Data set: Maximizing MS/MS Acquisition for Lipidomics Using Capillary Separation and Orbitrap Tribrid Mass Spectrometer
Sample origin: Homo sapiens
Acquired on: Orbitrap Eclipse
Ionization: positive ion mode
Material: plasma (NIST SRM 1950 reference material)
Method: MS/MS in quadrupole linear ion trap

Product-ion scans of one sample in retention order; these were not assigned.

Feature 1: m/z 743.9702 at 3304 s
vs above 70% of base peak: [511.879 538.900 620.841]
s 30-70%: [412.817 454.761 496.841 743.978]
m 10-30%: [384.694 427.804 468.952 469.715 525.898 578.950]
w below 10%: [356.946 399.731 426.770 428.656 441.750 470.135 483.975 484.846 498.948 510.917 536.961 537.982 564.830 578.604 702.102]

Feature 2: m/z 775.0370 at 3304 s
vs above 70% of base peak: [509.919 541.960]
s 30-70%: [383.721 425.937 467.831 482.820 513.741 577.926 590.829 605.002 715.054]
m 10-30%: [314.269 315.368 355.729 382.650 384.104 398.695 399.842 424.867 439.873 440.696 441.053 494.882 514.208 524.894 525.814 536.865 540.793 552.025 562.834 563.853 578.441 609.934]
w below 10%: [512.882 514.957 550.967]

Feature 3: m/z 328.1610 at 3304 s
vs above 70% of base peak: [221.071 238.989]
s 30-70%: [224.997]
m 10-30%: [91.060 99.082]
w below 10%: [56.988 66.892 70.964 73.039 74.008 102.097 154.003 233.910 238.155 310.322]

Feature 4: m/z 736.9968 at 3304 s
vs above 70% of base peak: [552.959]
s 30-70%: [102.127 510.839]
m 10-30%: [356.899 427.444 468.918 483.817 525.879 538.111 585.000 658.964]
w below 10%: [426.946 440.470 441.752 443.837 444.431 449.331 454.885 468.102 468.559 470.915 486.731 510.493 525.553 540.142 545.964 548.089 574.129 575.045 612.921 616.650 619.691 620.050 672.955 688.740 718.764]

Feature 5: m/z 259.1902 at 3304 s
vs above 70% of base peak: [98.996 100.969 122.991 129.137]
s 30-70%: [54.970 57.019 80.978 105.128 111.113 147.068 160.921 175.035 217.149 220.784]
m 10-30%: [66.881 69.091 70.939 87.039 88.877 91.006 106.848 109.048 116.847 119.067 121.067 133.000 137.020 142.988 145.121 157.026 166.966 176.919 179.823 201.134 240.991 243.932]

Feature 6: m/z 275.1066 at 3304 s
vs above 70% of base peak: [104.995]
m 10-30%: [95.099 149.045 196.848 197.174 256.996 257.323]
w below 10%: [56.952 68.976 71.059 81.082 87.034 93.009 97.026 108.999 121.000 133.027 135.006 158.965 164.905 175.129 177.151 191.152 214.908 229.004 247.116]

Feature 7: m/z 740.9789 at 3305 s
vs above 70% of base peak: [535.926]
s 30-70%: [183.924 186.018 424.521 451.788 493.773 617.969]
m 10-30%: [82.931 102.060 120.960 211.176 220.979 356.702 402.707 410.107 427.361 440.108 466.990 467.437 497.264 508.044 508.703 523.137 523.463 534.914 554.098 588.809 619.076 632.014 638.934 662.896 698.896 722.656]
w below 10%: [281.001 578.822 651.271]

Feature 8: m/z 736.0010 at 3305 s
vs above 70% of base peak: [102.135]
s 30-70%: [87.979 425.779 467.829 509.830 525.033 552.117]
m 10-30%: [74.080 319.118 441.078 482.745 512.853 513.666 514.883 539.020 596.993 603.318 619.055 658.009]
w below 10%: [318.025 396.293 418.887 428.678 483.950 495.042 496.753 535.560 540.526 552.864 583.669 589.043 591.266 615.890 675.655 676.067 717.697]

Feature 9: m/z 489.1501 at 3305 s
vs above 70% of base peak: [104.970 123.049 411.159 419.036]
s 30-70%: [74.082 327.163 328.217 419.383]
m 10-30%: [91.100 125.135 149.083 187.023 228.942 355.132 357.786 376.899 412.270 453.411]
w below 10%: [73.011 101.963 225.020 227.956 234.029 253.172 278.175 284.114 321.213 340.036 358.820 375.912 394.892 400.963 402.711 461.051 467.169 471.155]

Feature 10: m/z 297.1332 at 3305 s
vs above 70% of base peak: [227.120]
s 30-70%: [224.995]
m 10-30%: [54.953 56.912 69.079 71.079 72.941 82.985 90.971 97.026 226.094 229.027 283.016]
w below 10%: [73.894 75.029 80.979 85.095 93.106 95.097 109.150 119.118 123.035 125.130 133.063 135.086 139.142 142.957 199.083 209.231 265.257 280.862]

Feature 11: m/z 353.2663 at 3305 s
vs above 70% of base peak: [56.994 98.943]
s 30-70%: [68.999 71.022 85.058 95.084 99.859 233.092]
m 10-30%: [54.982 58.937 80.947 101.127 111.049 123.145 132.988 135.030 157.203 158.936 162.819 176.918 190.885 206.914 215.182 216.079 223.191 237.195 256.949 267.027 269.244 283.086 293.194 335.234 336.289]
w below 10%: [163.953 267.979 279.150]

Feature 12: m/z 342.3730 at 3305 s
vs above 70% of base peak: [57.028]
s 30-70%: [71.070 99.086 99.987]
m 10-30%: [54.995 68.957 73.047 74.059 82.975 85.048 88.076 91.105 96.092 110.099 111.108 121.024 155.152]
w below 10%: [86.099 86.886 88.958 92.041 94.945 102.117 107.129 108.913 124.058 160.116 166.144 225.125 233.985 236.241 255.173 265.071 299.926 325.182 325.996]

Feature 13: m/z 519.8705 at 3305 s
vs above 70% of base peak: [300.050 478.067]
s 30-70%: [202.000 299.064 416.043 459.714 496.196]
m 10-30%: [114.154 149.044 149.886 166.934 169.934 193.852 196.930 240.943 278.034 281.989 288.720 345.805 359.322 359.948 365.696 366.336 375.739 396.097 408.411 414.899 415.738 421.222 441.476 460.161 473.310 477.283 492.088 493.572 500.000]

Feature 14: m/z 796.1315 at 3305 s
vs above 70% of base peak: [184.118 553.049]
m 10-30%: [85.980 103.108 185.190 441.071 468.163 482.978 483.798 510.915 514.313 514.838 525.576 525.910 555.722 585.154 730.161]
w below 10%: [111.133 204.795 355.766 356.929 411.028 438.210 463.789 475.806 487.717 497.863 498.688 509.585 511.244 512.887 513.949 553.422 605.608 617.175 629.484]

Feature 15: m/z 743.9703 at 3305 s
vs above 70% of base peak: [540.816 622.972]
s 30-70%: [286.244 414.781 429.509 498.732 513.469 513.878]
m 10-30%: [184.109 387.021 401.681 412.720 413.747 428.785 429.885 443.472 455.733 456.953 470.812 471.811 485.777 497.814 499.182 511.703 512.865 527.998 539.793]
w below 10%: [286.713 386.671 400.863 541.243 563.489 580.573 581.086 590.956 703.807]

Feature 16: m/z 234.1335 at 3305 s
vs above 70% of base peak: [155.017 173.043 217.074]
s 30-70%: [111.098]
m 10-30%: [55.003 56.945 83.022 89.011 99.113 101.016 177.901 199.057]
w below 10%: [68.940 70.938 93.074 94.989 100.043 107.007 127.119 129.000 145.990 160.201 173.822 192.126 206.013 216.163]

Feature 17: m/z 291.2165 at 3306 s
vs above 70% of base peak: [121.146 291.217]
s 30-70%: [197.102]
m 10-30%: [56.951 105.056 109.110 122.959 135.138 163.157]
w below 10%: [58.990 67.014 69.094 70.916 82.911 85.102 88.967 95.055 97.073 98.946 101.130 110.924 132.994 160.873 173.081 177.050 212.961 213.272 217.108 220.967 244.898 248.998 255.131 273.024]

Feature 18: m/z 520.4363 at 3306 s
vs above 70% of base peak: [102.115 184.055]
m 10-30%: [88.082 502.380]
w below 10%: [264.316 299.019 300.173 383.140]

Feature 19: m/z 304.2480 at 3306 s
vs above 70% of base peak: [111.076]
s 30-70%: [68.963]
m 10-30%: [99.067 113.054]
w below 10%: [54.942 80.930 88.016 97.118 125.023 133.002 215.241 243.992 286.146]

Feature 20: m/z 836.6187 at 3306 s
vs above 70% of base peak: [184.020]
m 10-30%: [184.956 654.661 778.757]
w below 10%: [86.083 124.975 548.310 777.142]

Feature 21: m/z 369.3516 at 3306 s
vs above 70% of base peak: [111.029 129.022]
s 30-70%: [72.970 100.969 146.966 285.054 357.751]
m 10-30%: [57.031 71.029 91.065 355.138]
w below 10%: [54.973 83.082 149.024 166.989 268.880 301.074]

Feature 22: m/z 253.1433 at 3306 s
vs above 70% of base peak: [57.049 98.986 196.969]
s 30-70%: [109.087 141.011 179.014 228.973]
m 10-30%: [54.941 58.990 67.018 69.087 70.983 81.019 83.018 85.004 89.102 95.046 97.049 106.983 133.168 137.070 146.989 193.208 211.027 225.184 235.111]
w below 10%: [42.944 92.974 105.081 111.081 121.141 122.861 135.141 155.004 163.116 236.259]

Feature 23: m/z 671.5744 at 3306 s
vs above 70% of base peak: [303.331 369.382 653.466]
s 30-70%: [284.211 284.815 300.049 302.921 303.772 355.210 370.138 379.860 496.377 629.918]
m 10-30%: [88.043 160.898 182.028 217.123 324.676 356.239 359.795 367.446 372.415 400.253 443.434 449.231 490.905 492.525 505.707 510.070 519.332 537.510 549.271 569.941 601.549 653.906 663.677]

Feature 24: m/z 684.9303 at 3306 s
vs above 70% of base peak: [356.124 358.994 360.084 430.040]
s 30-70%: [72.895 225.042 238.990 429.045]
m 10-30%: [149.089 220.882 222.147 223.054 271.288 284.897 286.026 299.055 299.936 340.848 345.956 355.195 355.740 426.931 429.467 475.836 505.686 510.864 518.924 532.902 553.052 620.748 624.319]
w below 10%: [226.166 468.793 497.841 518.567 567.980]

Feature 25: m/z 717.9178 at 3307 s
vs above 70% of base peak: [428.841 470.841 512.903 580.912]
s 30-70%: [358.762 386.786 443.868 485.847 516.848 523.841 544.876 593.942 607.991]
m 10-30%: [356.753 384.756 385.751 400.746 401.767 402.956 426.901 427.846 442.709 443.087 468.860 469.862 481.873 484.875 495.605 495.953 498.836 517.781 527.877 538.818 565.928 566.937]
w below 10%: [373.814]

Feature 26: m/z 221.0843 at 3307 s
vs above 70% of base peak: [148.972]
m 10-30%: [73.014 75.003 91.041 93.080]
w below 10%: [44.995 56.940 89.061 121.118 177.117 208.874]

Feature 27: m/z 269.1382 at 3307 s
vs above 70% of base peak: [99.029]
s 30-70%: [54.977 99.976]
m 10-30%: [55.927 56.957 71.078 88.054 158.104]
w below 10%: [69.072 80.961 85.046 108.960 195.213 196.034 214.195 228.092]

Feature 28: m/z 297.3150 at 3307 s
vs above 70% of base peak: [227.007]
s 30-70%: [54.910 57.007 225.125]
m 10-30%: [69.061 71.067 73.010 83.020 84.952 91.009 95.072 97.075 225.970 237.106 280.925 283.018]
w below 10%: [42.912 66.926 73.988 74.942 86.932 92.068 93.065 107.000 108.948 120.985 123.048 134.898 137.094 148.974 181.192 195.059 199.008 229.053 266.878 279.241]

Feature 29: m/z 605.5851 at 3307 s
vs above 70% of base peak: [299.272 346.343]
s 30-70%: [95.133 570.568]
m 10-30%: [67.046 69.034 79.023 80.989 96.982 109.096 135.096 265.236 374.774 457.994 479.805 499.782 563.840]
w below 10%: [83.041 121.122 123.089 155.088 201.901 247.250 260.226 374.258 400.689 402.341 414.474 416.115 428.386 444.674 472.002 472.532 485.953 521.696 541.950]

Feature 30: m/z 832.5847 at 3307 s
vs above 70% of base peak: [184.050 649.534]
s 30-70%: [299.028 355.090 773.509]
m 10-30%: [86.020 221.023 239.100]
w below 10%: [72.898 149.076 165.961 166.996 224.921 302.926 325.040 345.016 363.398 401.409 424.718 467.205 481.675 533.440 647.445 773.922 778.835 808.234 815.468]

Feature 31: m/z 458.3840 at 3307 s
vs above 70% of base peak: [127.103]
s 30-70%: [88.063 203.122 308.331]
m 10-30%: [56.982 74.011 84.890 153.016 181.137 198.992 339.291 357.040 412.451]
w below 10%: [70.952 94.986 97.133 118.916 128.936 139.004 176.865 241.861 256.048 285.150 293.094 302.076 320.940 323.114 358.795 369.948 385.194 387.419 398.461 416.099 423.180 430.222 440.059]

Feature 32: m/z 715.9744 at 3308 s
vs above 70% of base peak: [426.776 468.886 511.015]
s 30-70%: [356.773 384.999 399.704 441.808 483.882 542.957 578.938 606.061]
m 10-30%: [398.746 400.757 425.760 467.760 514.722 515.076 521.818 536.906 563.885 564.867 591.958 715.964]
w below 10%: [371.667 382.855 383.844 440.729 472.698 484.796 493.755 495.925 509.744 515.785 523.843 526.717 549.922]

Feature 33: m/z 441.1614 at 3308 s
vs above 70% of base peak: [99.062]
s 30-70%: [352.131]
w below 10%: [102.089 370.734 398.756]

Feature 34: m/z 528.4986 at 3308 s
vs above 70% of base peak: [102.088]
s 30-70%: [104.058 184.007]
m 10-30%: [103.119]
w below 10%: [86.015 511.249]

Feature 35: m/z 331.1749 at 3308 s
vs above 70% of base peak: [99.026]
s 30-70%: [229.049 271.012]
m 10-30%: [57.051 71.004 91.057 94.962 313.179]
w below 10%: [72.917 85.087 97.071 107.137 108.066 109.082 123.049 148.835 162.929 194.918 224.161 268.041 289.300]

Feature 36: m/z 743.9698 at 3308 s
vs above 70% of base peak: [184.085]
s 30-70%: [541.936 623.787]
m 10-30%: [284.795 287.240 410.836 415.838 430.681 456.900 457.843 471.736 472.928 485.776 499.808 500.185 514.001 514.766 540.846 551.977 567.016 581.786 586.696 622.903]
w below 10%: [100.061 261.829 403.726 428.794 456.555 510.714 512.737 515.236 524.110 528.704 543.005 573.563 702.536]

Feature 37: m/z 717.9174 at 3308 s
vs above 70% of base peak: [88.081 514.908 525.821 567.820]
s 30-70%: [184.036 359.081 385.805 402.746 430.961 443.490 510.046 512.019 512.724 513.713 523.956 528.035 538.969 539.842 582.771 610.013 618.219 620.849 660.151]
m 10-30%: [384.871 387.852 399.773 416.902 442.877 472.428 472.789 473.133 485.015 500.724 524.815 586.983 659.700]

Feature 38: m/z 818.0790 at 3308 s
vs above 70% of base peak: [555.176]
s 30-70%: [137.051 386.901 512.818 513.125 528.047 528.915 586.967 760.047]
m 10-30%: [128.103 221.139 357.921 358.716 361.064 384.776 386.445 387.447 399.741 411.942 427.143 428.896 443.514 471.060 495.116 509.930 526.972 532.642 548.024 548.560 554.579 582.053 607.256 621.501 623.875 639.404 767.608]

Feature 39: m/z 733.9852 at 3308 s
vs above 70% of base peak: [102.109 184.075 507.872 715.888]
s 30-70%: [396.849 423.064 426.663 468.754 472.242 480.730 484.807 495.892 510.695 511.063 514.657 538.894 539.240 555.611 578.876 585.093 618.582 649.528]
m 10-30%: [185.137 356.898 384.681 423.733 454.732 466.240 469.110 469.715 509.941 525.713 536.847 564.080 581.733 675.395]

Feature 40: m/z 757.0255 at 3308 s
vs above 70% of base peak: [383.731 551.965]
s 30-70%: [184.096 355.867 425.813 509.887 524.747 583.902]
m 10-30%: [185.082 201.968 356.655 368.961 384.098 385.888 397.655 398.715 399.430 439.739 441.449 441.944 444.911 456.146 467.803 468.940 478.793 483.061 483.925 492.488 494.857 500.047 510.468 536.879 545.719 620.943 697.002 697.339]
